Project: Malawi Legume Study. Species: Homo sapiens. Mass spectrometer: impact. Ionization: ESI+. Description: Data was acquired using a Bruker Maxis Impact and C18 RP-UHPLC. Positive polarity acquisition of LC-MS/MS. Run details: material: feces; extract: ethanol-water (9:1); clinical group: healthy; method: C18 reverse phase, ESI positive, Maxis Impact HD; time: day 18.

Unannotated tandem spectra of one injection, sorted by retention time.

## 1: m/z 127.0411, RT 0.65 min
• 74.978 — 7
• 82.069 — 6
• 84.961 — 83
• 100.026 — 5
• 101.906 — 5
• 102.950 — 6
• 102.971 — 13
• 108.053 — 6
• 112.978 — 5
• 113.046 — 6
• 116.005 — 8
• 116.977 — 4
• 125.026 — 8
• 127.040 — 100

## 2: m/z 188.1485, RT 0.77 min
• 86.098 — 36
• 86.989 — 3
• 114.093 — 17
• 115.095 — 5
• 128.108 — 66
• 131.118 — 25
• 132.118 — 3
• 145.135 — 100
• 146.138 — 15
• 152.071 — 5
• 155.043 — 3
• 169.134 — 10
• 181.954 — 11
• 188.149 — 26

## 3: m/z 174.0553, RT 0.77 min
• 85.067 — 3
• 114.092 — 3
• 122.018 — 2
• 152.064 — 2
• 156.139 — 100
• 157.143 — 17
• 174.052 — 16

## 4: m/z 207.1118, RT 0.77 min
• 84.962 — 21
• 106.994 — 18
• 116.050 — 18
• 125.986 — 18
• 134.066 — 19
• 144.039 — 25
• 146.038 — 27
• 146.063 — 75
• 150.093 — 24
• 162.058 — 50
• 173.058 — 24
• 184.965 — 37
• 188.146 — 19
• 207.108 — 100

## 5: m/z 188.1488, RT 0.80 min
• 86.098 — 44
• 98.117 — 2
• 114.093 — 5
• 128.022 — 2
• 128.108 — 72
• 129.110 — 12
• 131.119 — 9
• 145.134 — 100
• 146.139 — 9
• 169.134 — 7
• 170.143 — 2
• 188.148 — 27

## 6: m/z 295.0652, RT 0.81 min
• 88.048 — 11
• 98.090 — 10
• 116.073 — 14
• 138.104 — 9
• 196.074 — 14
• 212.988 — 13
• 247.008 — 10
• 267.086 — 9
• 271.007 — 11
• 272.020 — 15
• 272.052 — 82
• 273.042 — 11
• 290.059 — 15
• 295.067 — 100

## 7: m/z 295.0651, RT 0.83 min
• 114.094 — 11
• 151.036 — 10
• 154.053 — 11
• 181.022 — 9
• 193.093 — 9
• 209.131 — 9
• 234.006 — 9
• 236.028 — 9
• 254.040 — 22
• 272.048 — 100
• 290.021 — 10
• 290.065 — 23
• 291.062 — 10
• 295.067 — 57

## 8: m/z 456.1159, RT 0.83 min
• 83.088 — 17
• 135.941 — 20
• 152.967 — 18
• 153.949 — 15
• 170.979 — 33
• 171.960 — 15
• 188.988 — 74
• 189.973 — 30
• 250.930 — 19
• 268.944 — 62
• 284.917 — 18
• 351.023 — 38
• 433.099 — 100
• 434.099 — 29

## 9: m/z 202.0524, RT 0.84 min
• 86.096 — 2
• 119.975 — 4
• 122.095 — 100
• 123.095 — 6
• 124.023 — 3
• 137.986 — 4
• 138.983 — 2
• 140.102 — 13
• 141.107 — 4
• 197.007 — 6
• 199.000 — 3
• 202.053 — 25

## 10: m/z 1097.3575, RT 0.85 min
• 122.096 — 6
• 202.052 — 100
• 203.056 — 8
• 204.051 — 4
• 220.063 — 16
• 301.157 — 5
• 381.113 — 82
• 382.115 — 10
• 383.108 — 10
• 560.175 — 74
• 561.178 — 14
• 562.171 — 14
• 739.234 — 16
• 741.233 — 4

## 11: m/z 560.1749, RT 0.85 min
• 83.087 — 7
• 119.980 — 3
• 122.095 — 41
• 123.097 — 5
• 202.053 — 100
• 203.055 — 9
• 204.049 — 3
• 220.034 — 5
• 220.064 — 29
• 301.155 — 4
• 333.923 — 3
• 381.112 — 29
• 382.122 — 4
• 387.111 — 3

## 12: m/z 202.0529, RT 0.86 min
• 86.060 — 5
• 101.989 — 4
• 119.974 — 31
• 122.095 — 100
• 123.030 — 9
• 123.098 — 14
• 140.081 — 4
• 140.106 — 29
• 158.959 — 6
• 169.103 — 6
• 178.993 — 7
• 184.118 — 5
• 197.013 — 6
• 202.051 — 18
